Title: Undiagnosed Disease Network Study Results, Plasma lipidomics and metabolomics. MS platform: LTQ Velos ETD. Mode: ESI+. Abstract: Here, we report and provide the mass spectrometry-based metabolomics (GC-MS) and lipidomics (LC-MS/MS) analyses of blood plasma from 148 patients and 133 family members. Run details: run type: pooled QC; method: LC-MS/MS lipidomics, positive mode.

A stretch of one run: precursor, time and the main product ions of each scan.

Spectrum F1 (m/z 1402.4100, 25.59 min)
**VS [over 50%]** 237.080
**S [20 to 50%]** 223.063,238.081,239.076
**M [5 to 20%]** 109.077,125.851,186.005,262.972,549.399,559.141,717.728,736.460,1228.414,1316.858

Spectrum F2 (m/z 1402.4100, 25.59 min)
**VS [over 50%]** 1353.358,1402.401
**M [5 to 20%]** 1352.669
**W [up to 5%]** 1055.114,1129.296,1130.399,1131.382,1337.248,1339.135,1351.722

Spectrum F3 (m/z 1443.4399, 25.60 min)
**VS [over 50%]** 1303.311,1330.876,1355.128,1394.429,1414.509
**S [20 to 50%]** 931.090,1167.782,1194.116,1265.169,1305.748,1312.622,1357.231,1384.737,1411.194

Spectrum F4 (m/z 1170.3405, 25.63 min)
**VS [over 50%]** 633.403,809.867,838.887
**S [20 to 50%]** 822.380,825.710,1052.522,1066.829,1110.616,1131.393,1145.884,1152.972
**M [5 to 20%]** 836.560,982.761

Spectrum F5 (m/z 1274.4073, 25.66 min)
**VS [over 50%]** 1165.704,1190.727,1215.029,1234.677,1237.905,1242.363,1257.518,1258.126,1270.530
**S [20 to 50%]** 831.960,964.356,1107.942,1113.125,1133.217

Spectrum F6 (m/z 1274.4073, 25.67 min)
**VS [over 50%]** 1082.029,1214.652,1216.895,1237.085
**S [20 to 50%]** 630.381,835.424,962.935,1062.450,1159.602,1185.112,1191.859,1205.818,1239.695,1257.025

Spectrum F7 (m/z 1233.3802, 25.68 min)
**VS [over 50%]** 237.079
**S [20 to 50%]** 238.079
**M [5 to 20%]** 134.868,223.064,224.067,239.076,438.932,451.901,515.820,585.295,615.168,658.174,698.206,1094.980

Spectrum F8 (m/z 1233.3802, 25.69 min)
**VS [over 50%]** 311.096,355.062,429.125,459.198,534.063,979.268,1176.510,1201.512,1216.661
**S [20 to 50%]** 356.067,386.089,905.229,1051.298,1053.355

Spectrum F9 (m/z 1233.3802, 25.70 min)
**VS [over 50%]** 311.051,312.061,355.042,682.170,904.344,977.664,1052.433,1200.260
**S [20 to 50%]** 281.033,341.078,445.035,607.141,681.101,756.064

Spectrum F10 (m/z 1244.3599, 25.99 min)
**VS [over 50%]** 1193.012,1227.030
**S [20 to 50%]** 778.524,837.767,924.929,1045.570,1100.173,1196.726,1225.943
**M [5 to 20%]** 1102.194,1207.482

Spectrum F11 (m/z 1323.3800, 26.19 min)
**VS [over 50%]** 1113.000,1248.740,1274.423
**S [20 to 50%]** 948.863,1022.037,1038.952,1137.145,1263.375,1265.464,1269.047,1287.594,1312.882,1316.427,1321.481

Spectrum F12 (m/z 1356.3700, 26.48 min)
**VS [over 50%]** 149.045,221.086,317.752,441.026,497.763,1200.245
**S [20 to 50%]** 110.966,176.981,305.727,356.398,419.818,443.710,719.587,1258.461

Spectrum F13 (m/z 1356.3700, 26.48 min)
**VS [over 50%]** 355.162,357.101,430.158,431.190,432.123,505.204
**S [20 to 50%]** 283.050,343.056,356.031,358.053,359.154,429.339,504.188,1339.154

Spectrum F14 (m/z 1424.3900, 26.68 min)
**VS [over 50%]** 355.103,429.092,503.101
**S [20 to 50%]** 341.004
**M [5 to 20%]** 325.031,327.147,358.959,369.149,415.033
**W [up to 5%]** 344.978,501.808,577.217,1390.562,1407.334

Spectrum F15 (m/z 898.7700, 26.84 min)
**VS [over 50%]** 881.784
**S [20 to 50%]** 600.567,601.567
**M [5 to 20%]** 599.581,880.862
**W [up to 5%]** 597.563,598.533,602.580,603.530,643.576,769.710,863.807

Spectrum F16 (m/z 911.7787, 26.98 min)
**VS [over 50%]** 140.049,175.210,308.221,454.774,563.047,595.092,616.135,635.964,790.683,790.790,832.202

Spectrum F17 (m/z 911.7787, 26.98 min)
**VS [over 50%]** 911.772
**M [5 to 20%]** 590.679,893.810,894.906
**W [up to 5%]** 589.772,591.493,592.737,599.525,611.751,625.427,628.643,629.606,630.637,638.582

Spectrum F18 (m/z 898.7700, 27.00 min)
**VS [over 50%]** 881.824
**M [5 to 20%]** 598.540,599.545,600.563,601.568,602.566,603.552,863.888,880.930
**W [up to 5%]** 576.529,577.565,597.580,624.542,625.614

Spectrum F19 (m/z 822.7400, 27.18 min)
**VS [over 50%]** 522.536,523.536,548.568,549.547,550.551,551.533,577.575,805.775
**S [20 to 50%]** 521.544,524.524,525.499,576.595
**M [5 to 20%]** 547.568,579.570

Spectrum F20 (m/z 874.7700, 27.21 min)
**VS [over 50%]** 574.527,575.510,603.524,857.781
**S [20 to 50%]** 576.510,577.517,602.538
**M [5 to 20%]** 573.456,601.587,839.790,856.863
**W [up to 5%]** 600.516,604.495,605.614

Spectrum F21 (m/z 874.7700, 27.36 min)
**VS [over 50%]** 857.792
**S [20 to 50%]** 576.557,577.547,600.534,601.527
**M [5 to 20%]** 574.555,575.558,578.560,579.536,599.520,603.547,839.765,857.044
**W [up to 5%]** 602.569

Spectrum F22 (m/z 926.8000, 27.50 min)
**VS [over 50%]** 909.775
**S [20 to 50%]** 908.864
**M [5 to 20%]** 575.518,576.537,577.508,578.517,603.528,604.549,626.528,627.530,628.555,629.541,652.552,653.538

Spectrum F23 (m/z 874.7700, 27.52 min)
**VS [over 50%]** 857.766
**S [20 to 50%]** 575.529,577.538,578.558,579.555,600.538,601.528
**M [5 to 20%]** 550.495,551.516,553.517,574.526,576.580,603.582,839.812

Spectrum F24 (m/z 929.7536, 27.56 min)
**VS [over 50%]** 929.748
**S [20 to 50%]** 647.498
**M [5 to 20%]** 599.497,625.522,673.516
**W [up to 5%]** 597.485,600.551,603.532,623.511,626.511,648.501,649.516,674.516,911.885

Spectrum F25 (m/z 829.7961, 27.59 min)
**VS [over 50%]** 570.547
**S [20 to 50%]** 523.473
**M [5 to 20%]** 95.086,225.221,272.297
**W [up to 5%]** 106.903,110.093,224.244,255.718,266.192,332.284,541.477,600.247,635.148

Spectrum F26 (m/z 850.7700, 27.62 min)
**VS [over 50%]** 550.521,551.493,576.518,577.511
**S [20 to 50%]** 549.519,578.531,579.510,833.772
**M [5 to 20%]** 575.497,604.533,605.532
**W [up to 5%]** 603.547,815.810,832.768

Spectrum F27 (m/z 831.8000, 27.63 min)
**VS [over 50%]** 571.562,572.541
**S [20 to 50%]** 524.496,525.482,570.612
**M [5 to 20%]** 523.500,549.467,575.490,577.520,603.543,814.791
**W [up to 5%]** 501.480,569.699,813.794

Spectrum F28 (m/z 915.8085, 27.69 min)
**VS [over 50%]** 897.878,898.954
**S [20 to 50%]** 593.713
**M [5 to 20%]** 315.352,545.571,566.034,591.786,600.414,617.640,618.707,626.757,633.776,854.916,880.992

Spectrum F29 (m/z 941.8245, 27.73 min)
**VS [over 50%]** 941.815
**S [20 to 50%]** 924.106
**M [5 to 20%]** 403.247,592.931,593.701,618.492,652.540,653.420,654.542,655.688,659.534,667.757,711.699,925.002

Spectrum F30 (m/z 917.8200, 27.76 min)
**VS [over 50%]** 613.593,635.449,636.612
**S [20 to 50%]** 604.830,619.642,647.663,660.917,857.867,899.835,900.699
**M [5 to 20%]** 598.607,606.487,614.550,661.549

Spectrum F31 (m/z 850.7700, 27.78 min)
**VS [over 50%]** 552.508,553.491,576.535,577.491
**S [20 to 50%]** 550.482,551.499,575.523
**M [5 to 20%]** 549.510,578.505,579.491,605.639,833.682
**W [up to 5%]** 604.496,815.840

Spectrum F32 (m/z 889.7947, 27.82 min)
**VS [over 50%]** 590.567,592.573,602.571,872.820
**S [20 to 50%]** 589.526,591.615,601.596
**M [5 to 20%]** 603.589,604.681,854.839
**W [up to 5%]** 575.644,576.650,616.597,618.611

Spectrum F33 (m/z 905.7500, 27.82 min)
**VS [over 50%]** 623.573,625.582
**S [20 to 50%]** 621.524
**M [5 to 20%]** 599.574,601.610,603.584,604.569,624.574,626.569,649.600,887.877
**W [up to 5%]** 605.561,627.626,888.874

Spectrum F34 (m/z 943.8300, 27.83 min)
**VS [over 50%]** 661.576,925.844
**S [20 to 50%]** 577.570,611.395,613.578,614.489,639.684,647.687,663.578,664.575,673.623,674.637,687.505,883.741

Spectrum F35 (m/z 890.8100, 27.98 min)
**VS [over 50%]** 590.590,591.570,592.576,593.602,602.591,603.573,873.858
**S [20 to 50%]** 589.598,604.582,605.590
**M [5 to 20%]** 601.612,616.639,617.607,855.818

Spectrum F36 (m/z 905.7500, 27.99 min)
**VS [over 50%]** 599.515,623.535,649.571
**S [20 to 50%]** 625.550
**M [5 to 20%]** 573.510,577.650,600.487,601.512,621.506,622.634,624.616,626.645,627.557,650.562

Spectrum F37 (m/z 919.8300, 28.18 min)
**VS [over 50%]** 919.827
**M [5 to 20%]** 604.664,613.659,638.375,640.735,858.808,901.979
**W [up to 5%]** 200.198,585.597,616.689,618.617,646.617,667.631,789.041

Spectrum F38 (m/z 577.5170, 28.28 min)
**VS [over 50%]** 265.187
**S [20 to 50%]** 239.177,247.212,313.258
**M [5 to 20%]** 123.144,135.067,137.098,149.065,151.106,165.141,321.319,503.496
**W [up to 5%]** 121.097,163.192

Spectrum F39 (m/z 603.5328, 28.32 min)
**VS [over 50%]** 265.229,603.539
**S [20 to 50%]** 339.301
**M [5 to 20%]** 135.059,149.093,247.229,263.279,319.257,321.250,341.297,529.567
**W [up to 5%]** 163.126,245.268,267.306

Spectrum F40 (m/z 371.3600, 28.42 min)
**VS [over 50%]** 216.181,244.202,258.221,260.216,274.255,288.254
**S [20 to 50%]** 147.083,161.134,162.123,204.159,234.204,245.212,259.228,261.228

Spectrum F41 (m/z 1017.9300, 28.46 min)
**VS [over 50%]** 369.362
**S [20 to 50%]** 647.640,649.627
**M [5 to 20%]** 493.486,565.490
**W [up to 5%]** 233.237,243.285,257.267,287.310,367.302,661.643,729.669,737.726,741.792

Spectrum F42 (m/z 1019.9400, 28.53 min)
**VS [over 50%]** 369.284,370.284,650.550
**S [20 to 50%]** 371.259,648.562,649.616,651.618
**M [5 to 20%]** 494.528,566.603,647.585
**W [up to 5%]** 368.403,493.431,495.399,739.722

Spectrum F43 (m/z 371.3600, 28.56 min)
**VS [over 50%]** 162.159,234.173,244.283,245.209,259.234,289.260
**S [20 to 50%]** 135.145,161.089,176.096,190.137,204.186,258.280,260.222,261.248

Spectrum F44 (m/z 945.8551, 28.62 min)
**VS [over 50%]** 602.505,927.954,945.847
**S [20 to 50%]** 601.542,646.704,648.591,665.667,910.785,928.966
**M [5 to 20%]** 573.456,644.640,645.632,647.653,885.771

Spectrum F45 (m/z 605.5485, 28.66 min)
**VS [over 50%]** 605.545
**S [20 to 50%]** 265.180
**M [5 to 20%]** 247.206,267.215,321.272,341.277
**W [up to 5%]** 135.075,149.075,151.105,165.111,249.215,266.220,293.196,531.539

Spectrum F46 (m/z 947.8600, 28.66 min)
**VS [over 50%]** 605.535,622.289,647.595,665.703,691.596,930.865
**S [20 to 50%]** 623.377,641.575,648.678,666.526,667.652,887.756,905.929,930.157

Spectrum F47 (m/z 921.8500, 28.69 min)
**VS [over 50%]** 921.847
**M [5 to 20%]** 598.483,625.627,637.538,638.490,639.563,641.659,665.751
**W [up to 5%]** 606.487,620.665,640.485,650.633,904.202,904.878

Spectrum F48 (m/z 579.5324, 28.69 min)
**VS [over 50%]** 579.524
**M [5 to 20%]** 239.174,265.224,266.255,267.258
**W [up to 5%]** 123.110,137.073,151.094,165.207,221.188,240.270,248.233,249.196,322.362

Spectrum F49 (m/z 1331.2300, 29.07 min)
**VS [over 50%]** 680.813
**S [20 to 50%]** 673.628,1279.023,1285.876
**M [5 to 20%]** 1190.161,1271.844,1296.294,1313.387,1314.211

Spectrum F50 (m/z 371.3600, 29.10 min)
**VS [over 50%]** 244.183,245.199,258.205,259.217,260.207,274.239,288.320
**S [20 to 50%]** 162.104,176.196,190.124,204.135,216.138,234.176,243.180

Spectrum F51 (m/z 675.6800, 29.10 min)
**VS [over 50%]** 305.244,306.248
**S [20 to 50%]** 307.251,370.355,371.358
**M [5 to 20%]** 135.118,147.118,148.121,161.132,175.148,235.894,354.918,537.788,619.067

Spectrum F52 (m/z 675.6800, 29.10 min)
**VS [over 50%]** 305.207,306.220
**S [20 to 50%]** 307.208,369.363
**W [up to 5%]** 243.278,308.293,370.436,371.351,658.569

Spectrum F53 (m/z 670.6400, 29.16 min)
**VS [over 50%]** 303.274,369.431,370.448,371.452
**M [5 to 20%]** 304.053,542.509,613.681,652.834,653.625,661.827
**W [up to 5%]** 301.338,302.267,327.352,558.345

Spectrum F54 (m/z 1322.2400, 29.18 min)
**VS [over 50%]** 1087.924,1261.821,1266.925,1279.562,1303.450,1304.503
**S [20 to 50%]** 1104.057,1162.741,1263.728,1271.652,1273.418,1275.235,1278.504,1291.005

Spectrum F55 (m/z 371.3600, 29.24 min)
**VS [over 50%]** 148.059,162.103,163.076,204.105,234.178,235.176,244.154,245.216,258.177,259.158,260.192,275.272,288.272,289.209

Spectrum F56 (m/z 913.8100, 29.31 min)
**VS [over 50%]** 628.550
**S [20 to 50%]** 627.605,629.545,630.553
**M [5 to 20%]** 600.535,606.586,631.542,655.581,656.574
**W [up to 5%]** 599.514,601.544,605.596,608.621,657.578

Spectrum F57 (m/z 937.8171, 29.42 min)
**VS [over 50%]** 937.826
**M [5 to 20%]** 597.463,625.488,653.521,655.560,657.564,681.548
**W [up to 5%]** 598.458,626.495,627.522,654.585,656.573,658.582,682.560

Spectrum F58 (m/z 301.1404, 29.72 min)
**VS [over 50%]** 227.049,241.226,245.209,283.295
**S [20 to 50%]** 121.018,173.193,193.195,240.221,255.112,273.216,284.184
**M [5 to 20%]** 202.978,219.159,244.198

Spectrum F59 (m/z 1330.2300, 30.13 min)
**VS [over 50%]** 676.594
**S [20 to 50%]** 675.606,677.649
**M [5 to 20%]** 1270.102,1272.298
**W [up to 5%]** 307.240,933.568,1112.125,1219.192,1244.539,1257.451,1274.486,1276.120,1312.395

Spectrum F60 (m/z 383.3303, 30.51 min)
**VS [over 50%]** 301.188,365.286
**M [5 to 20%]** 157.092,219.236,239.243,247.259,295.235,309.252,323.084,325.218,327.219,366.296
**W [up to 5%]** 161.189,285.232
